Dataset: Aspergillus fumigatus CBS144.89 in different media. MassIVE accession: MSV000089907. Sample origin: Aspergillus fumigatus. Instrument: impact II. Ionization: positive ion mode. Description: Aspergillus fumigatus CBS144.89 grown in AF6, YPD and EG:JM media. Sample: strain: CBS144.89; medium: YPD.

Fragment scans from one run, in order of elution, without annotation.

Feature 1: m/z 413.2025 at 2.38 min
> 164.0767 / 25
> 213.1193 / 18
> 229.1507 / 21
> 236.0993 / 21
> 254.1106 / 34
> 277.1636 / 12
> 323.1696 / 100
> 324.1725 / 19
> 349.1859 / 10
> 365.1804 / 10
> 367.1962 / 8
> 385.2076 / 13
> 395.1920 / 44
> 413.2030 / 94

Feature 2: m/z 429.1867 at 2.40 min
> 158.0876 / 30
> 166.0813 / 54
> 216.1190 / 31
> 229.1510 / 45
> 232.1142 / 23
> 234.1297 / 78
> 263.1364 / 36
> 264.1205 / 100
> 265.1235 / 41
> 267.1317 / 23
> 341.1481 / 65
> 342.1516 / 44
> 389.1697 / 88
> 390.1735 / 68

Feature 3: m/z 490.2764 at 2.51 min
> 214.1033 / 23
> 229.1509 / 45
> 232.1144 / 42
> 249.1565 / 12
> 263.1364 / 12
> 287.1366 / 13
> 295.1631 / 22
> 309.1791 / 18
> 406.2333 / 71
> 407.2367 / 15
> 418.2339 / 15
> 436.2445 / 31
> 454.2553 / 100
> 455.2586 / 23

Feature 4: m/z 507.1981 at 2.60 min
> 136.0700 / 18
> 178.0815 / 100
> 179.0849 / 11
> 182.0768 / 10
> 213.1195 / 26
> 224.0878 / 10
> 229.1510 / 12
> 252.0836 / 16
> 263.1364 / 81
> 264.1397 / 14
> 280.1158 / 10
> 345.1434 / 12
> 387.1545 / 23
> 423.1549 / 16

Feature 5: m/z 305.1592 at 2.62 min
> 112.0812 / 27
> 120.0756 / 21
> 158.0878 / 27
> 162.0864 / 24
> 199.1186 / 27
> 208.0926 / 15
> 216.1452 / 26
> 242.1252 / 100
> 246.1095 / 27
> 259.1521 / 55
> 262.1520 / 79
> 279.1679 / 23
> 288.1320 / 44
> 305.1583 / 68

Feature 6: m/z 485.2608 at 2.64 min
> 132.0961 / 8
> 197.1240 / 100
> 198.1271 / 10
> 225.1196 / 6
> 243.1306 / 64
> 244.1337 / 8
> 406.2333 / 4
> 454.2551 / 4

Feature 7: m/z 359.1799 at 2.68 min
> 158.0910 / 100
> 168.0764 / 24
> 183.1444 / 71
> 185.0512 / 24
> 185.1020 / 18
> 197.1242 / 45
> 200.0876 / 54
> 201.1192 / 43
> 202.1029 / 19
> 215.1351 / 36
> 228.0834 / 23
> 355.2212 / 29
> 356.2250 / 18
> 357.1438 / 25

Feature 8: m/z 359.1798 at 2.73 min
> 148.0549 / 17
> 158.0911 / 30
> 182.0765 / 17
> 183.1077 / 20
> 183.1446 / 100
> 185.1596 / 17
> 197.1241 / 36
> 200.0871 / 18
> 201.1192 / 54
> 209.0515 / 44
> 215.1349 / 49
> 247.1254 / 24
> 355.2217 / 17
> 356.2256 / 17

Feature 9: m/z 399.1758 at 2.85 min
> 120.0755 / 23
> 134.0905 / 9
> 144.0754 / 7
> 162.0862 / 100
> 163.0893 / 11
> 192.0976 / 5
> 198.0871 / 10
> 229.1508 / 27
> 237.1199 / 9
> 244.1148 / 11
> 264.1202 / 15
> 279.1315 / 10
> 315.1325 / 13
> 319.1628 / 6

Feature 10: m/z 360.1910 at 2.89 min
> 116.0649 / 24
> 120.0755 / 28
> 162.0708 / 25
> 170.1127 / 18
> 183.1444 / 67
> 186.0717 / 21
> 194.1130 / 67
> 201.1189 / 27
> 204.0826 / 19
> 215.1352 / 28
> 217.1294 / 100
> 257.1463 / 20
> 263.1360 / 36
> 281.1837 / 21

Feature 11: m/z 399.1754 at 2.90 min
> 120.0752 / 14
> 162.0862 / 62
> 173.0870 / 10
> 192.0976 / 24
> 212.1241 / 13
> 213.1202 / 10
> 229.1507 / 100
> 230.1536 / 14
> 234.1088 / 16
> 238.1049 / 13
> 244.1143 / 15
> 253.1154 / 17
> 359.1600 / 13
> 383.1597 / 14

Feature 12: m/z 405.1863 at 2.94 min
> 164.1018 / 28
> 194.1133 / 12
> 196.1287 / 22
> 210.1083 / 19
> 212.1239 / 30
> 215.1349 / 38
> 230.1349 / 83
> 248.1459 / 25
> 257.1466 / 18
> 277.1887 / 13
> 323.1948 / 100
> 324.1981 / 19
> 353.2060 / 19
> 371.2163 / 17

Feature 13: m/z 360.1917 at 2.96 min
> 120.0756 / 19
> 180.1079 / 22
> 183.1081 / 39
> 183.1446 / 67
> 194.1127 / 19
> 197.1235 / 20
> 201.1190 / 35
> 204.0826 / 18
> 214.1033 / 100
> 215.1343 / 26
> 217.1296 / 65
> 226.1152 / 16
> 263.1362 / 85
> 264.1399 / 18

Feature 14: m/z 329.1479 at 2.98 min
> 119.0440 / 14
> 120.0759 / 10
> 136.0700 / 100
> 137.0736 / 8
> 169.1286 / 76
> 170.1320 / 9
> 183.1082 / 17
> 183.1444 / 50
> 184.1474 / 5
> 194.1131 / 4
> 197.1235 / 4
> 231.1665 / 8

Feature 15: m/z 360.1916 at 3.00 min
> 120.0754 / 9
> 180.1086 / 10
> 183.1084 / 14
> 183.1445 / 21
> 197.1239 / 9
> 201.1193 / 14
> 214.1037 / 100
> 215.1069 / 13
> 215.1351 / 10
> 217.1295 / 24
> 226.1147 / 7
> 263.1365 / 49
> 264.1398 / 9
> 347.1598 / 7

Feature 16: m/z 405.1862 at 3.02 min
> 164.1019 / 28
> 196.1289 / 23
> 210.1081 / 19
> 212.1241 / 36
> 215.1351 / 36
> 230.1350 / 89
> 248.1456 / 19
> 257.1468 / 25
> 258.1307 / 13
> 277.1890 / 13
> 323.1947 / 100
> 324.1975 / 17
> 353.2060 / 21
> 371.2165 / 15

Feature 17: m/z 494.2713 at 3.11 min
> 173.1236 / 16
> 204.0825 / 19
> 229.1508 / 20
> 251.1358 / 100
> 252.1392 / 13
> 261.1207 / 12
> 263.1363 / 28
> 279.1317 / 48
> 281.1473 / 73
> 282.1500 / 12
> 299.1581 / 68
> 309.1427 / 15
> 317.1688 / 35
> 410.2284 / 23

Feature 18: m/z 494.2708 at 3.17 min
> 173.1235 / 14
> 204.0821 / 16
> 216.1189 / 14
> 229.1510 / 36
> 249.1564 / 16
> 251.1358 / 100
> 252.1391 / 15
> 263.1361 / 42
> 279.1316 / 47
> 281.1472 / 69
> 299.1579 / 59
> 309.1423 / 15
> 317.1687 / 33
> 410.2281 / 23

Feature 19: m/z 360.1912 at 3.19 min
> 120.0758 / 10
> 156.0755 / 70
> 168.0754 / 13
> 183.0868 / 18
> 183.1443 / 35
> 197.1237 / 11
> 214.1030 / 16
> 215.1348 / 17
> 216.1187 / 11
> 217.1292 / 47
> 229.0932 / 24
> 263.1364 / 100
> 264.1398 / 14
> 329.1480 / 11

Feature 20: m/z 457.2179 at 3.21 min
> 128.1012 / 100
> 164.1019 / 15
> 182.0763 / 47
> 212.1241 / 14
> 224.0878 / 41
> 229.1510 / 90
> 230.1349 / 56
> 230.1519 / 11
> 260.0890 / 11
> 291.1677 / 23
> 295.1627 / 27
> 337.1739 / 55
> 373.1747 / 59
> 374.1779 / 14

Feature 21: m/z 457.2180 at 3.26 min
> 128.1011 / 100
> 164.1018 / 14
> 165.0496 / 10
> 182.0763 / 45
> 212.1240 / 11
> 224.0878 / 40
> 229.1509 / 10
> 230.1349 / 50
> 291.1679 / 22
> 295.1628 / 28
> 337.1743 / 55
> 338.1774 / 11
> 373.1748 / 54
> 374.1778 / 12

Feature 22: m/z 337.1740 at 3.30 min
> 120.0759 / 20
> 160.0449 / 26
> 175.1175 / 39
> 180.0971 / 31
> 219.1455 / 19
> 221.1248 / 36
> 235.1407 / 41
> 249.1570 / 77
> 251.1357 / 36
> 279.1316 / 33
> 291.1675 / 47
> 297.1422 / 100
> 318.1785 / 18
> 337.1739 / 41

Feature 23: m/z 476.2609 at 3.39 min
> 159.1077 / 53
> 183.1081 / 17
> 187.1031 / 30
> 201.1191 / 100
> 211.1400 / 25
> 229.1148 / 24
> 229.1508 / 19
> 231.1665 / 15
> 232.1145 / 22
> 237.1201 / 19
> 239.1357 / 13
> 285.1426 / 28
> 295.1630 / 15
> 440.2393 / 14

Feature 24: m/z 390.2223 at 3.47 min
> 132.0598 / 100
> 164.1016 / 10
> 185.1236 / 32
> 192.0615 / 21
> 194.1129 / 24
> 197.1239 / 16
> 212.1241 / 10
> 213.1195 / 10
> 229.1502 / 11
> 230.1353 / 19
> 231.1302 / 59
> 251.1356 / 12
> 309.1792 / 10
> 355.1848 / 14

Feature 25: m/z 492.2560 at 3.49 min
> 204.0825 / 14
> 225.1561 / 25
> 229.1510 / 40
> 232.1145 / 24
> 251.1361 / 100
> 252.1392 / 14
> 253.1514 / 17
> 263.1365 / 38
> 279.1317 / 43
> 281.1474 / 61
> 299.1581 / 47
> 317.1685 / 20
> 410.2285 / 23
> 456.2343 / 14

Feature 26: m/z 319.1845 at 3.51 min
> 120.0751 / 27
> 129.0963 / 13
> 140.1006 / 15
> 158.1123 / 100
> 159.1082 / 71
> 160.0919 / 17
> 171.1437 / 18
> 172.1108 / 10
> 173.1234 / 18
> 174.0843 / 11
> 187.1183 / 10
> 202.0826 / 16
> 215.1146 / 8
> 216.0986 / 8

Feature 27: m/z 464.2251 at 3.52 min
> 229.1507 / 100
> 230.1540 / 34
> 231.1664 / 35
> 257.1470 / 19
> 263.1360 / 15
> 344.2168 / 14
> 382.1962 / 16
> 383.1969 / 17
> 404.2030 / 16
> 446.2142 / 20
> 447.1966 / 14
> 449.2393 / 24
> 461.2008 / 14
> 462.2247 / 17

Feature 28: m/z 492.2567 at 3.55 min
> 183.1444 / 12
> 225.1557 / 19
> 229.1507 / 56
> 232.1143 / 22
> 251.1358 / 100
> 252.1391 / 17
> 263.1362 / 69
> 279.1317 / 36
> 280.1160 / 12
> 281.1471 / 62
> 298.1260 / 22
> 299.1578 / 45
> 317.1685 / 21
> 410.2282 / 21

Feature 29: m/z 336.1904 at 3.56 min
> 120.0754 / 17
> 132.0751 / 9
> 160.0944 / 68
> 161.1002 / 16
> 166.0813 / 10
> 173.1235 / 47
> 174.1265 / 17
> 175.1178 / 14
> 177.0969 / 13
> 180.0975 / 12
> 192.0973 / 23
> 272.1732 / 15
> 318.1794 / 100
> 319.1824 / 22

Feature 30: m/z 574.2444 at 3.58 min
> 166.0812 / 15
> 197.1243 / 16
> 211.1399 / 11
> 213.1190 / 31
> 229.1509 / 100
> 230.1538 / 14
> 263.1364 / 64
> 273.1214 / 12
> 325.1200 / 13
> 328.2211 / 23
> 426.2011 / 17
> 438.2021 / 17
> 456.2132 / 15
> 490.2025 / 23

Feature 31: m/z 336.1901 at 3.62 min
> 160.0944 / 64
> 161.0998 / 10
> 173.1236 / 9
> 177.0976 / 12
> 192.0972 / 4
> 205.0931 / 4
> 272.1734 / 15
> 318.1795 / 100
> 319.1829 / 19

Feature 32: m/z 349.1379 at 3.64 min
> 118.0809 / 11
> 176.0768 / 12
> 208.0712 / 20
> 216.1453 / 12
> 236.0666 / 9
> 244.1410 / 45
> 254.0782 / 28
> 260.1365 / 51
> 261.1395 / 10
> 286.1519 / 15
> 290.1475 / 100
> 291.1510 / 18
> 314.1476 / 12
> 332.1591 / 10

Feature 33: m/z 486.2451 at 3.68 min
> 192.0610 / 100
> 197.1240 / 72
> 209.1244 / 24
> 219.0726 / 17
> 220.0565 / 88
> 225.1191 / 15
> 228.0828 / 18
> 229.1509 / 35
> 241.1513 / 84
> 275.1369 / 59
> 305.1473 / 36
> 309.1788 / 25
> 333.1429 / 13
> 352.1854 / 29

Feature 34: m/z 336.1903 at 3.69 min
> 120.0757 / 8
> 160.0944 / 54
> 161.1004 / 11
> 166.0814 / 6
> 173.1234 / 33
> 174.1265 / 8
> 175.1185 / 6
> 177.0974 / 23
> 192.0975 / 7
> 205.0932 / 16
> 229.0933 / 6
> 272.1730 / 10
> 318.1795 / 100
> 319.1830 / 20

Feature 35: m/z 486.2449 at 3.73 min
> 192.0611 / 100
> 197.1243 / 71
> 209.1245 / 24
> 219.0729 / 17
> 220.0566 / 87
> 225.1196 / 15
> 228.0831 / 21
> 229.1510 / 96
> 232.1144 / 26
> 241.1514 / 87
> 275.1367 / 60
> 305.1476 / 33
> 309.1790 / 30
> 352.1857 / 30

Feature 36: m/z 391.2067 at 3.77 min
> 112.0700 / 23
> 196.0924 / 32
> 214.1033 / 46
> 224.0879 / 17
> 225.1559 / 10
> 229.1509 / 58
> 230.1350 / 12
> 232.1143 / 100
> 233.1177 / 11
> 271.1628 / 65
> 272.1661 / 10
> 309.1789 / 22
> 355.1851 / 100
> 356.1885 / 20

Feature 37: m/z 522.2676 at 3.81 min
> 128.1010 / 18
> 185.1602 / 22
> 198.1080 / 14
> 199.1760 / 11
> 213.1556 / 17
> 227.1716 / 100
> 228.1748 / 13
> 230.1348 / 18
> 247.1255 / 31
> 248.1458 / 15
> 255.1673 / 40
> 263.1364 / 8
> 263.1726 / 17
> 311.1945 / 20

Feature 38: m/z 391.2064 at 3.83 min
> 112.0699 / 23
> 196.0922 / 31
> 214.1032 / 45
> 224.0878 / 16
> 225.1559 / 9
> 229.1507 / 56
> 232.1141 / 98
> 233.1175 / 11
> 258.1306 / 9
> 271.1626 / 62
> 272.1659 / 9
> 309.1787 / 16
> 355.1848 / 100
> 356.1882 / 19

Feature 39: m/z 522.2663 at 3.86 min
> 128.1011 / 17
> 185.1601 / 25
> 198.1079 / 18
> 213.1554 / 19
> 227.1714 / 100
> 230.1349 / 25
> 232.1140 / 20
> 247.1253 / 32
> 248.1459 / 15
> 255.1672 / 40
> 263.1361 / 24
> 263.1722 / 19
> 311.1945 / 20
> 486.2243 / 15

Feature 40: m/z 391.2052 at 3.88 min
> 112.0700 / 23
> 196.0925 / 32
> 214.1033 / 47
> 216.1189 / 13
> 224.0879 / 16
> 225.1559 / 10
> 229.1509 / 58
> 232.1143 / 100
> 233.1177 / 11
> 258.1308 / 12
> 271.1628 / 61
> 309.1790 / 28
> 355.1852 / 95
> 356.1886 / 18

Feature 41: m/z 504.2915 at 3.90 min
> 214.1034 / 19
> 230.1350 / 33
> 232.1143 / 40
> 263.1727 / 13
> 277.1888 / 29
> 305.1840 / 13
> 309.1790 / 26
> 323.1949 / 14
> 420.2493 / 82
> 421.2524 / 21
> 432.2494 / 15
> 450.2603 / 35
> 468.2711 / 100
> 469.2744 / 26

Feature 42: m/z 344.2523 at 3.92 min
> 180.0977 / 8
> 183.1442 / 12
> 187.1392 / 6
> 188.1228 / 12
> 197.1242 / 6
> 199.1761 / 23
> 204.1344 / 6
> 216.1177 / 6
> 229.1509 / 100
> 230.1540 / 12
> 231.1659 / 8
> 250.1409 / 7
> 278.1843 / 6
> 283.1405 / 7

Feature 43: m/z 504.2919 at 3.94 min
> 212.1241 / 13
> 214.1033 / 20
> 230.1348 / 39
> 232.1142 / 48
> 277.1887 / 33
> 309.1788 / 27
> 323.1948 / 17
> 420.2490 / 97
> 421.2521 / 24
> 422.2633 / 14
> 432.2491 / 14
> 450.2599 / 39
> 468.2708 / 100
> 469.2739 / 25

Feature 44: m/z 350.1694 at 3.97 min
> 160.0817 / 9
> 216.1451 / 17
> 244.1408 / 60
> 245.1444 / 8
> 258.1567 / 7
> 260.1365 / 48
> 261.1397 / 7
> 262.1513 / 7
> 286.1527 / 18
> 290.1474 / 100
> 291.1497 / 17
> 304.1631 / 7
> 314.1479 / 12
> 332.1587 / 9

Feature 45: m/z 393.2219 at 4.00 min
> 128.1011 / 93
> 164.1018 / 26
> 196.0922 / 18
> 198.1080 / 20
> 212.1240 / 30
> 216.1188 / 31
> 230.1348 / 88
> 231.1664 / 23
> 232.1142 / 28
> 263.1726 / 19
> 273.1782 / 28
> 281.1109 / 18
> 309.1787 / 100
> 355.1849 / 26

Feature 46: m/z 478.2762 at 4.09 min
> 200.1237 / 40
> 213.1558 / 69
> 230.1350 / 100
> 235.1407 / 39
> 237.1200 / 60
> 241.1510 / 37
> 251.1371 / 50
> 263.1364 / 59
> 265.1158 / 41
> 267.1315 / 54
> 277.1887 / 74
> 281.1478 / 52
> 299.1577 / 79
> 396.1914 / 82

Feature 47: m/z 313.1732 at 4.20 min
> 140.0650 / 15
> 152.0654 / 8
> 152.1015 / 9
> 158.1123 / 100
> 169.1285 / 12
> 170.1125 / 14
> 173.1236 / 9
> 178.0913 / 10
> 181.0714 / 15
> 203.1496 / 9
> 216.1190 / 11
> 247.1410 / 12
> 253.0944 / 11
> 265.1524 / 11

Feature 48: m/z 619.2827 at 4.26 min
> 211.1395 / 17
> 216.1189 / 20
> 263.1361 / 42
> 273.1785 / 37
> 279.1318 / 37
> 307.1267 / 34
> 319.1274 / 23
> 337.1373 / 19
> 342.2374 / 21
> 436.1715 / 23
> 535.2414 / 100
> 536.2439 / 27
> 547.2410 / 45
> 565.2514 / 46

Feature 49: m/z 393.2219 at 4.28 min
> 128.1012 / 100
> 129.1046 / 8
> 160.0917 / 12
> 164.1019 / 14
> 194.1132 / 7
> 198.1080 / 8
> 212.1241 / 16
> 216.1191 / 11
> 227.1717 / 14
> 230.1350 / 72
> 231.1385 / 9
> 231.1667 / 17
> 273.1786 / 38
> 309.1790 / 29

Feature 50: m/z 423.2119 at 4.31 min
> 156.0714 / 10
> 162.0863 / 11
> 169.1283 / 12
> 183.1447 / 25
> 197.1240 / 12
> 211.1399 / 23
> 213.1193 / 100
> 214.1225 / 13
> 258.1306 / 11
> 262.1613 / 11
> 263.1364 / 10
> 265.1525 / 13
> 276.1783 / 18
> 334.1389 / 19

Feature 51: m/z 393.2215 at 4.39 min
> 114.0858 / 48
> 150.0860 / 23
> 174.1077 / 35
> 180.0971 / 12
> 198.1082 / 26
> 212.1241 / 13
> 216.1191 / 100
> 217.1225 / 11
> 227.1716 / 25
> 231.1667 / 24
> 273.1786 / 44
> 281.1109 / 35
> 309.1789 / 42
> 348.1905 / 13

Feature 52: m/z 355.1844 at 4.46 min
> 140.0652 / 12
> 178.0813 / 97
> 196.0929 / 18
> 197.1238 / 22
> 201.1190 / 33
> 206.0770 / 100
> 207.0796 / 14
> 211.1396 / 12
> 212.1235 / 15
> 217.1294 / 39
> 224.0880 / 20
> 310.2106 / 17
> 337.1738 / 17
> 338.1943 / 20

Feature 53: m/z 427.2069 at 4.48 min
> 112.0699 / 26
> 146.0576 / 15
> 196.0923 / 32
> 214.1033 / 50
> 216.1188 / 31
> 224.0879 / 16
> 232.1143 / 89
> 244.0935 / 16
> 263.1364 / 58
> 292.1155 / 20
> 305.1476 / 68
> 343.1636 / 44
> 389.1700 / 100
> 390.1734 / 24

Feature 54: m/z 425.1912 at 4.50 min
> 112.0699 / 24
> 196.0923 / 28
> 214.1033 / 43
> 224.0878 / 13
> 232.1142 / 84
> 233.1177 / 9
> 259.1411 / 12
> 263.1363 / 54
> 264.1395 / 9
> 292.1156 / 12
> 305.1474 / 64
> 306.1508 / 12
> 389.1699 / 100
> 390.1733 / 22

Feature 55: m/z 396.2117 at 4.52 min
> 128.0646 / 7
> 128.1010 / 6
> 136.0699 / 6
> 166.0814 / 8
> 216.1187 / 7
> 230.1347 / 8
> 235.1045 / 9
> 237.1198 / 13
> 251.1362 / 21
> 283.1266 / 25
> 297.1424 / 33
> 309.1786 / 7
> 350.2062 / 18
> 396.2124 / 100

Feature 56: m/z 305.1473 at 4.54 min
> 120.0747 / 33
> 136.0700 / 30
> 149.1021 / 45
> 156.0741 / 41
> 170.0915 / 100
> 175.1167 / 32
> 178.0817 / 28
> 180.0761 / 33
> 182.0912 / 40
> 188.0670 / 34
> 194.1134 / 30
> 198.0862 / 45
> 216.0978 / 55
> 305.1466 / 37

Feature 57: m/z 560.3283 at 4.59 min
> 213.1197 / 17
> 221.1246 / 17
> 229.1508 / 100
> 230.1352 / 24
> 249.1205 / 23
> 251.1363 / 25
> 263.1729 / 17
> 269.1479 / 28
> 279.1313 / 37
> 287.1575 / 17
> 293.1452 / 30
> 297.1428 / 20
> 557.2634 / 14
> 558.2488 / 16

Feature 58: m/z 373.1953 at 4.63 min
> 177.0975 / 14
> 205.0929 / 17
> 214.1033 / 100
> 215.1065 / 11
> 216.1186 / 14
> 230.1349 / 29
> 299.1730 / 9
> 304.1635 / 7
> 359.1949 / 7

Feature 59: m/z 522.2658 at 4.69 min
> 150.0495 / 53
> 180.0607 / 94
> 201.1190 / 78
> 218.0619 / 38
> 235.1406 / 100
> 243.1306 / 47
> 245.1825 / 48
> 263.1362 / 68
> 265.1519 / 36
> 279.1321 / 92
> 283.1628 / 66
> 307.1267 / 84
> 327.1532 / 46
> 438.2233 / 63

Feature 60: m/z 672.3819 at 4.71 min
> 183.1445 / 7
> 201.1191 / 5
> 211.1398 / 12
> 213.1191 / 100
> 213.1554 / 5
> 214.1222 / 13
> 241.1512 / 18
> 297.1786 / 5
> 312.1899 / 9
> 325.1743 / 5
> 340.2213 / 7
> 342.2368 / 15
